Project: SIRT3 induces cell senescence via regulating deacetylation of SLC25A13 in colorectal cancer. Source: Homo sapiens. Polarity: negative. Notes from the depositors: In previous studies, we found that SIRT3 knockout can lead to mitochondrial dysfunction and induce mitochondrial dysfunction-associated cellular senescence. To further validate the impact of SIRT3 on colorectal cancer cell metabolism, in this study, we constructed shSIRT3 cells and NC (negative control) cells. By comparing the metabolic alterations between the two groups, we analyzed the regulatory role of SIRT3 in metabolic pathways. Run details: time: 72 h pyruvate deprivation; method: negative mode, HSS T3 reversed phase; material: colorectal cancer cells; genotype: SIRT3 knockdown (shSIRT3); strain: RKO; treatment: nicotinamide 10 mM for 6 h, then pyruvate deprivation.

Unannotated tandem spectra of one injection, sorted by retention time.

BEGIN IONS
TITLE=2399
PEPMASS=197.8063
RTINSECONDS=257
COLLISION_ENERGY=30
197.8064 100
169.9054 3
162.8373 90
160.8403 32
153.8981 7
141.9106 12
123.9001 6
122.8923 5
103.9184 16
61.9866 6
END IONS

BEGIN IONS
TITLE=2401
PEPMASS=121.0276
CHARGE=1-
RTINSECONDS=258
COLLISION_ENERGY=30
121.0276 100
108.0196 2
94.0279 19
93.0326 1
66.0331 1
61.9865 2
END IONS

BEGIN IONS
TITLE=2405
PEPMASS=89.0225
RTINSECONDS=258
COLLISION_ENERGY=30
89.0225 100
87.0069 2
71.0119 4
60.9913 24
59.0120 1
END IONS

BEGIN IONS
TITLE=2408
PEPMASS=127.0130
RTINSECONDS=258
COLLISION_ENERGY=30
127.0129 100
119.0142 4
86.0227 5
84.0435 15
83.0484 6
82.0280 21
END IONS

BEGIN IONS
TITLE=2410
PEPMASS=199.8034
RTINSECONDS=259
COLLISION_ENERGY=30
199.8034 100
164.8343 52
162.8373 61
156.0646 3
155.8949 6
143.9079 9
140.0332 2
139.1107 3
125.8970 3
124.8894 3
122.0229 3
110.9681 8
110.0229 22
103.9184 11
88.9863 4
82.0279 8
66.0331 3
61.9865 4
END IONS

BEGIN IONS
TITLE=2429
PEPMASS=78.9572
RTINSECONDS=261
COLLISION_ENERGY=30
78.9572 100
69.3041 2
63.9606 2
END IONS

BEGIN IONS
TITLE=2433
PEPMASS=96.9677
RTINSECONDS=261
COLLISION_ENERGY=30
96.9678 19
78.9572 100
END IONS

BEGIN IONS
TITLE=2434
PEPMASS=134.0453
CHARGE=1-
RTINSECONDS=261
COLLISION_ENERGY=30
134.0453 100
108.0379 1
107.0344 17
92.0236 21
END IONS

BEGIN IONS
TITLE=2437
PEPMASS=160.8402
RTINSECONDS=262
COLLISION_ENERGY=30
160.8403 100
157.8614 3
143.8633 10
131.0331 10
125.8712 4
113.0224 2
104.9260 3
103.9183 5
101.0226 6
99.0433 16
89.0225 4
87.0069 3
85.0276 12
83.0119 2
73.0277 12
71.0121 6
59.0121 14
57.0329 12
END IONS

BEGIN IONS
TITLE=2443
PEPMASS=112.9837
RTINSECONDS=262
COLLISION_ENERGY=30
112.9842 5
85.0275 16
71.0119 2
69.0327 21
68.9939 100
END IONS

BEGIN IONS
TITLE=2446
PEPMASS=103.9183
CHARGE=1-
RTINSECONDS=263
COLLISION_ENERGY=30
103.9183 100
98.0466 1
87.9235 3
75.0070 8
74.0227 1
72.9913 8
72.0068 1
59.0119 3
END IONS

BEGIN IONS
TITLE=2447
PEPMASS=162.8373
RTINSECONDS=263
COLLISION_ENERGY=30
162.8373 100
149.0324 43
136.0384 3
133.0137 81
127.8681 2
121.0501 76
120.0434 3
119.0486 5
106.0266 26
103.9184 3
93.0326 2
89.9237 3
74.9518 2
61.9866 10
END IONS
